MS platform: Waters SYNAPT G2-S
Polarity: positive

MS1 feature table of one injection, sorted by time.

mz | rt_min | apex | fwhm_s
733.518 | 8.97 | 4.2e2 | 7
215.126 | 8.97 | 4.1e2 | 21
554.424 | 8.97 | 4.1e2 | 15
307.263 | 8.97 | 4.0e2 | 5
179.064 | 8.97 | 3.9e2 | 36
597.397 | 8.97 | 3.2e2 | 10
575.413 | 8.97 | 3.2e2 | 7
816.587 | 8.97 | 2.8e2 | 8
391.341 | 8.97 | 2.2e2 | 7
682.506 | 8.99 | 6.2e2 | 15
619.437 | 8.99 | 4.9e2 | 8
556.438 | 8.99 | 4.0e2 | 7
425.411 | 8.99 | 3.8e2 | 9
701.423 | 8.99 | 3.8e2 | 6
795.598 | 8.99 | 3.6e2 | 11
175.133 | 8.99 | 3.5e2 | 24
704.540 | 8.99 | 3.0e2 | 7
381.108 | 8.99 | 2.7e2 | 17
439.425 | 8.99 | 2.7e2 | 10
531.387 | 8.99 | 2.3e2 | 7
351.255 | 8.99 | 2.1e2 | 8
717.562 | 8.99 | 1.7e2 | 10
149.073 | 8.99 | 1.6e2 | 6
443.219 | 9.00 | 1.5e3 | 5
255.231 | 9.00 | 7.4e2 | 6
335.167 | 9.00 | 5.5e2 | 106
578.438 | 9.00 | 4.9e2 | 7
337.105 | 9.00 | 4.7e2 | 61
506.188 | 9.00 | 3.2e2 | 24
788.575 | 9.00 | 2.0e2 | 8
715.474 | 9.00 | 1.9e2 | 12
485.296 | 9.02 | 4.3e2 | 6
605.389 | 9.02 | 4.3e2 | 13
313.185 | 9.02 | 3.8e2 | 23
172.094 | 9.02 | 3.7e2 | 43
509.404 | 9.04 | 1.1e3 | 5
391.281 | 9.04 | 4.5e2 | 12
642.479 | 9.04 | 3.9e2 | 20
686.502 | 9.04 | 2.8e2 | 12
414.271 | 9.04 | 1.9e2 | 5
171.138 | 9.06 | 1.6e3 | 4
371.256 | 9.06 | 1.5e3 | 4
459.306 | 9.06 | 1.4e3 | 5
195.123 | 9.06 | 1.2e3 | 5
133.086 | 9.06 | 1.2e3 | 5
443.334 | 9.06 | 1.2e3 | 4
441.260 | 9.06 | 1.1e3 | 6
821.658 | 9.06 | 7.7e2 | 9
353.209 | 9.06 | 7.4e2 | 4
177.112 | 9.06 | 5.1e2 | 10
598.452 | 9.06 | 4.4e2 | 9
435.199 | 9.06 | 3.5e2 | 20
371.227 | 9.06 | 3.2e2 | 9
774.556 | 9.06 | 2.6e2 | 15
496.355 | 9.06 | 2.5e2 | 7
787.617 | 9.06 | 2.4e2 | 10
286.311 | 9.06 | 2.3e2 | 9
593.423 | 9.06 | 2.3e2 | 9
914.668 | 9.06 | 2.1e2 | 7
755.558 | 9.06 | 1.9e2 | 8
598.629 | 9.06 | 1.9e2 | 11
304.299 | 9.07 | 8.2e2 | 10
357.211 | 9.07 | 7.9e2 | 34
437.287 | 9.07 | 7.8e2 | 3
489.291 | 9.07 | 6.1e2 | 11
386.399 | 9.07 | 5.4e2 | 4
453.260 | 9.07 | 4.7e2 | 5
402.354 | 9.07 | 3.8e2 | 7
831.555 | 9.07 | 3.3e2 | 10
170.097 | 9.07 | 2.7e2 | 7
646.463 | 9.07 | 2.6e2 | 6
561.228 | 9.07 | 2.5e2 | 10
371.127 | 9.09 | 9.1e2 | 8
355.153 | 9.09 | 8.3e2 | 8
794.635 | 9.09 | 7.8e2 | 8
908.696 | 9.09 | 6.6e2 | 7
387.100 | 9.09 | 5.8e2 | 8
694.633 | 9.09 | 4.4e2 | 22
308.209 | 9.09 | 3.5e2 | 4
150.112 | 9.09 | 3.4e2 | 34
578.340 | 9.09 | 2.8e2 | 11
577.206 | 9.09 | 2.2e2 | 16
429.260 | 9.11 | 1.7e3 | 8
411.394 | 9.11 | 1.1e3 | 4
460.194 | 9.11 | 3.9e2 | 15
820.564 | 9.11 | 3.7e2 | 26
795.605 | 9.11 | 3.7e2 | 7
855.679 | 9.11 | 3.6e2 | 13
327.199 | 9.11 | 3.1e2 | 15
540.382 | 9.11 | 2.7e2 | 26
730.568 | 9.11 | 2.6e2 | 13
785.588 | 9.11 | 2.0e2 | 9
818.604 | 9.12 | 1.4e3 | 46
301.075 | 9.12 | 6.1e2 | 50
841.579 | 9.12 | 5.2e2 | 9
251.047 | 9.12 | 5.0e2 | 9
379.193 | 9.12 | 4.4e2 | 32
490.212 | 9.12 | 4.2e2 | 23
733.533 | 9.12 | 3.6e2 | 12
882.688 | 9.12 | 3.3e2 | 24
771.612 | 9.12 | 2.8e2 | 16
593.216 | 9.12 | 2.5e2 | 13
105.954 | 9.12 | 2.5e2 | 36
506.316 | 9.14 | 8.8e2 | 22
451.302 | 9.14 | 6.8e2 | 15
376.318 | 9.14 | 6.2e2 | 8
494.348 | 9.14 | 5.0e2 | 12
575.248 | 9.14 | 4.4e2 | 11
451.326 | 9.14 | 4.1e2 | 12
717.510 | 9.14 | 3.2e2 | 7
665.394 | 9.14 | 2.9e2 | 10
814.574 | 9.17 | 1.6e3 | 12
415.153 | 9.17 | 1.1e3 | 8
591.217 | 9.17 | 9.5e2 | 17
908.705 | 9.17 | 8.4e2 | 22
495.351 | 9.17 | 8.3e2 | 34
781.576 | 9.17 | 6.4e2 | 10
173.079 | 9.17 | 5.5e2 | 90
838.657 | 9.17 | 5.2e2 | 14
479.274 | 9.17 | 5.2e2 | 12
422.349 | 9.17 | 5.1e2 | 9
455.337 | 9.17 | 4.4e2 | 8
831.544 | 9.17 | 4.3e2 | 24
395.170 | 9.17 | 4.3e2 | 20
535.251 | 9.17 | 4.2e2 | 12
576.247 | 9.17 | 4.0e2 | 12
283.175 | 9.17 | 3.6e2 | 30
592.128 | 9.17 | 3.0e2 | 8
761.601 | 9.17 | 2.8e2 | 6
827.653 | 9.17 | 2.3e2 | 10
471.251 | 9.17 | 2.3e2 | 12
341.245 | 9.19 | 7.9e2 | 4
457.291 | 9.19 | 6.0e2 | 21
575.240 | 9.19 | 5.3e2 | 13
236.167 | 9.19 | 5.1e2 | 68
695.591 | 9.19 | 4.9e2 | 10
919.705 | 9.19 | 4.5e2 | 9
706.506 | 9.19 | 4.0e2 | 17
732.546 | 9.19 | 4.0e2 | 9
107.071 | 9.19 | 3.4e2 | 6
843.673 | 9.19 | 3.2e2 | 9
523.601 | 9.19 | 3.1e2 | 16
690.533 | 9.19 | 2.7e2 | 6
813.634 | 9.19 | 2.5e2 | 8
731.518 | 9.19 | 2.4e2 | 12
832.598 | 9.20 | 1.0e3 | 7
539.378 | 9.20 | 9.1e2 | 44
297.240 | 9.20 | 7.8e2 | 12
575.101 | 9.20 | 7.4e2 | 7
399.178 | 9.20 | 6.9e2 | 8
199.180 | 9.20 | 6.7e2 | 15
876.626 | 9.20 | 6.4e2 | 7
467.278 | 9.20 | 4.2e2 | 8
803.640 | 9.20 | 3.7e2 | 8
453.438 | 9.20 | 3.6e2 | 13
877.643 | 9.20 | 3.5e2 | 7
273.168 | 9.20 | 2.9e2 | 23
327.101 | 9.20 | 2.6e2 | 17
698.592 | 9.20 | 2.4e2 | 29
762.563 | 9.20 | 2.2e2 | 12
804.602 | 9.22 | 1.6e3 | 3
441.319 | 9.22 | 9.6e2 | 7
621.360 | 9.22 | 5.5e2 | 71
838.664 | 9.22 | 4.9e2 | 11
759.570 | 9.22 | 3.3e2 | 12
729.560 | 9.22 | 3.1e2 | 5
313.214 | 9.22 | 3.0e2 | 17
846.652 | 9.24 | 1.7e3 | 5
794.595 | 9.24 | 1.6e3 | 29
459.178 | 9.24 | 9.8e2 | 7
397.249 | 9.24 | 8.3e2 | 8
794.642 | 9.24 | 6.2e2 | 12
357.239 | 9.24 | 6.0e2 | 14
485.347 | 9.24 | 5.6e2 | 7
795.634 | 9.24 | 5.0e2 | 25
484.255 | 9.24 | 4.2e2 | 14
703.537 | 9.24 | 4.2e2 | 16
551.427 | 9.24 | 3.8e2 | 8
308.205 | 9.24 | 3.1e2 | 7
840.290 | 9.24 | 3.0e2 | 11
640.589 | 9.24 | 2.5e2 | 26
534.309 | 9.24 | 2.5e2 | 14
529.371 | 9.26 | 1.4e3 | 4
689.529 | 9.26 | 8.9e2 | 12
946.664 | 9.26 | 8.7e2 | 5
677.423 | 9.26 | 7.7e2 | 5
705.507 | 9.26 | 7.1e2 | 14
350.254 | 9.26 | 5.5e2 | 26
325.212 | 9.26 | 5.2e2 | 14
545.347 | 9.26 | 4.1e2 | 7
794.721 | 9.26 | 3.8e2 | 12
496.353 | 9.26 | 3.8e2 | 20
661.449 | 9.26 | 3.7e2 | 11
218.155 | 9.26 | 2.5e2 | 11
693.530 | 9.26 | 2.2e2 | 11
573.396 | 9.27 | 1.4e3 | 4
589.369 | 9.27 | 1.4e3 | 7
568.441 | 9.27 | 1.2e3 | 9
551.414 | 9.27 | 1.1e3 | 6
644.491 | 9.27 | 1.0e3 | 7
